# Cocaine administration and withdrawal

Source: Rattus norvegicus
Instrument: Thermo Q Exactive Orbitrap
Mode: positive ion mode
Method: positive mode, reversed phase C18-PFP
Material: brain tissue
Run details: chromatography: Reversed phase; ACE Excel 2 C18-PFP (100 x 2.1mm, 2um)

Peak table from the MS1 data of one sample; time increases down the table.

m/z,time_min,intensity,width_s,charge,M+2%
387.1,3.69,3.6e4,2,-,-
410.0,3.69,3.4e4,2,-,-
549.9,3.69,2.8e4,2,-,-
319.3,3.69,2.8e4,3,-,-
315.0,3.69,2.7e4,5,-,-
489.8,3.69,2.7e4,2,-,-
480.0,3.69,2.7e4,3,-,-
411.0,3.69,2.7e4,3,-,-
282.1,3.69,2.6e4,6,-,-
360.3,3.70,4.9e4,4,-,-
190.1,3.70,3.9e4,4,-,-
362.2,3.70,3.8e4,3,-,-
428.9,3.70,3.6e4,3,-,-
313.9,3.70,3.0e4,5,-,-
317.1,3.70,2.8e4,2,-,-
179.5,3.71,8.8e4,4,-,-
414.7,3.71,7.7e4,2,-,-
276.1,3.71,5.2e4,2,-,-
794.0,3.71,5.0e4,3,1,-
361.2,3.71,5.0e4,4,-,-
345.2,3.71,4.9e4,3,-,-
379.0,3.71,4.5e4,2,-,-
346.2,3.71,4.2e4,2,1,-
312.1,3.71,3.9e4,6,-,-
828.4,3.71,3.8e4,4,-,-
89.3,3.71,3.4e4,17,-,-
315.9,3.71,3.3e4,4,-,-
378.0,3.71,8.9e4,2,-,-
377.1,3.71,6.7e4,3,-,-
376.1,3.71,6.3e4,3,-,-
425.8,3.71,4.3e4,2,-,-
406.2,3.71,4.1e4,3,-,-
563.1,3.71,3.2e4,2,-,-
868.8,3.71,2.9e4,2,-,-
185.3,3.72,1.2e5,7,-,-
916.6,3.72,4.9e4,3,-,-
562.3,3.73,4.3e4,3,-,-
871.4,3.73,4.1e4,3,-,-
884.2,3.73,3.9e4,4,1,-
233.1,3.73,3.3e4,8,-,-
250.1,3.73,3.0e4,3,-,-
881.4,3.73,2.8e4,3,-,-
710.6,3.74,9.9e4,3,-,-
874.2,3.74,8.2e4,4,-,-
375.1,3.74,4.2e4,5,-,-
749.4,3.74,4.1e4,1,-,-
438.4,3.75,5.3e4,2,-,-
177.0,3.75,4.7e4,46,-,-
851.9,3.75,3.4e4,4,-,-
913.6,3.75,3.3e4,2,-,-
900.7,3.75,2.7e4,4,-,-
436.8,3.76,9.8e4,2,-,-
194.2,3.76,6.2e4,7,-,-
584.5,3.76,5.9e4,3,1,-
313.1,3.76,5.6e4,2,-,-
428.3,3.76,4.6e4,2,-,-
447.8,3.76,4.5e4,2,1,-
883.6,3.76,4.2e4,2,1,-
848.7,3.77,6.4e4,2,1,-
883.3,3.77,4.4e4,5,-,-
958.6,3.77,2.8e4,3,-,-
340.2,3.78,4.0e4,2,-,-
889.5,3.78,3.5e4,4,-,-
898.1,3.78,3.0e4,4,-,-
887.5,3.78,3.0e4,3,-,-
230.1,3.78,6.2e4,4,-,-
216.1,3.78,3.5e4,9,-,-
272.0,3.78,3.4e4,5,-,-
374.1,3.78,2.9e4,2,-,-
981.8,3.78,2.6e4,9,-,-
165.1,3.79,8.3e4,4,-,-
193.2,3.79,6.3e4,4,-,-
930.4,3.79,4.6e4,6,-,-
915.2,3.79,3.8e4,2,-,-
260.0,3.79,2.8e4,3,-,-
929.9,3.80,6.5e4,3,-,-
606.5,3.80,6.3e4,3,-,-
228.1,3.80,6.1e4,2,-,-
889.1,3.80,3.1e4,4,-,-
526.4,3.80,3.0e4,2,-,-
887.8,3.80,3.0e4,4,-,-
229.1,3.80,2.6e4,4,-,-
868.4,3.80,2.6e4,5,-,-
858.6,3.80,8.3e4,3,-,-
875.3,3.80,6.2e4,2,1,-
871.7,3.80,5.8e4,4,-,-
460.4,3.80,4.8e4,2,-,-
868.7,3.80,3.9e4,3,-,-
458.8,3.81,9.0e4,2,1,-
872.1,3.81,7.4e4,3,1,-
450.3,3.81,6.2e4,3,1,-
857.2,3.81,5.6e4,4,-,-
351.0,3.81,4.3e4,3,-,-
469.8,3.81,4.0e4,3,-,-
862.9,3.81,3.6e4,2,1,-
916.8,3.81,3.4e4,3,-,-
867.8,3.81,3.4e4,4,-,-
316.2,3.81,2.8e4,2,-,-
963.3,3.81,2.8e4,5,1,-
779.7,3.82,7.2e4,4,-,-
206.2,3.82,6.4e4,4,-,-
317.3,3.82,5.9e4,5,-,-
857.7,3.82,4.8e4,4,-,-
952.5,3.82,4.7e4,4,-,-
715.4,3.82,2.9e4,1,-,-
333.2,3.82,8.2e4,3,-,-
189.1,3.82,4.7e4,3,-,-
953.1,3.82,3.2e4,4,-,-
859.8,3.82,3.2e4,2,-,-
355.2,3.82,2.8e4,3,-,-
95.3,3.83,1.1e5,3,-,-
157.2,3.83,4.1e4,4,-,-
714.7,3.84,4.2e4,4,-,-
725.0,3.84,3.9e4,3,-,-
966.3,3.84,2.6e4,2,-,-
352.1,3.85,1.1e5,3,1,-
402.1,3.85,6.7e4,3,-,-
325.3,3.85,6.6e4,2,1,-
410.2,3.85,5.1e4,4,-,-
635.2,3.85,5.0e4,2,-,-
629.3,3.85,4.2e4,4,-,-
927.5,3.85,4.1e4,3,1,-
634.5,3.85,3.6e4,3,-,-
400.1,3.85,3.5e4,2,-,-
924.1,3.85,3.5e4,2,1,-
548.3,3.85,3.5e4,3,-,-
386.2,3.85,3.3e4,6,-,-
652.6,3.85,3.2e4,2,-,-
406.1,3.85,3.0e4,3,-,-
735.4,3.85,2.8e4,5,1,-
414.1,3.85,2.8e4,3,-,-
481.0,3.85,1.0e5,2,1,-
619.7,3.85,9.7e4,2,-,-
626.0,3.85,9.6e4,2,-,-
625.1,3.85,9.0e4,2,-,-
401.1,3.85,8.1e4,3,-,-
621.8,3.85,6.5e4,2,-,-
627.1,3.85,6.5e4,2,-,-
628.3,3.85,6.4e4,3,-,-
799.7,3.85,4.4e4,2,1,-
403.2,3.85,3.8e4,4,-,-
412.2,3.85,3.7e4,4,-,-
391.2,3.85,3.5e4,2,-,-
656.2,3.85,3.5e4,3,-,-
919.9,3.85,3.4e4,6,-,-
630.6,3.85,3.3e4,3,-,-
496.2,3.85,3.3e4,4,-,-
387.1,3.85,3.3e4,3,-,-
657.2,3.85,3.0e4,3,1,-
850.6,3.85,3.0e4,2,-,-
926.0,3.85,3.0e4,2,1,-
411.2,3.85,2.7e4,4,-,-
413.2,3.85,2.6e4,3,-,-
419.1,3.85,2.6e4,3,-,-
472.3,3.86,6.4e4,2,-,-
404.0,3.86,6.3e4,3,-,-
497.0,3.86,3.9e4,2,-,-
390.9,3.86,3.8e4,3,-,-
971.1,3.86,3.5e4,2,-,-
405.1,3.86,3.4e4,4,-,-
415.1,3.86,3.3e4,3,-,-
330.0,3.86,2.7e4,4,-,-
336.2,3.86,2.6e4,6,-,-
650.5,3.87,4.9e4,4,1,-
491.8,3.87,4.6e4,2,-,-
335.2,3.87,4.3e4,6,-,-
850.1,3.87,2.9e4,6,-,-
190.1,3.88,3.8e4,4,-,-
570.5,3.88,2.6e4,2,-,-
173.0,3.89,8.6e4,50,-,-
222.1,3.89,5.7e4,4,-,-
504.4,3.89,3.1e4,3,1,-
898.8,3.89,2.8e4,3,-,-
818.8,3.89,2.8e4,7,-,-
847.1,3.89,2.6e4,4,-,-
164.1,3.89,7.7e4,8,-,-
973.2,3.89,6.3e4,4,-,-
224.1,3.89,5.0e4,3,-,-
148.1,3.89,4.7e4,12,-,-
174.2,3.89,3.6e4,48,-,-
984.8,3.89,3.1e4,3,-,-
502.9,3.90,8.7e4,2,-,-
97.9,3.90,7.6e4,112,-,-
976.0,3.90,6.1e4,3,1,-
146.3,3.90,5.4e4,11,-,-
513.9,3.90,4.1e4,2,-,-
826.6,3.90,2.9e4,8,-,-
972.7,3.91,7.3e4,4,1,-
159.2,3.91,7.1e4,3,-,-
211.3,3.91,6.1e4,3,-,-
975.7,3.91,5.9e4,3,1,-
965.0,3.91,4.5e4,3,-,-
494.3,3.91,4.5e4,3,-,-
672.6,3.91,4.5e4,3,-,-
963.9,3.91,3.6e4,3,-,-
797.2,3.91,3.4e4,8,-,-
810.6,3.91,3.2e4,5,1,-
284.0,3.91,3.1e4,4,-,-
897.6,3.91,3.0e4,4,-,-
848.1,3.91,2.8e4,4,-,-
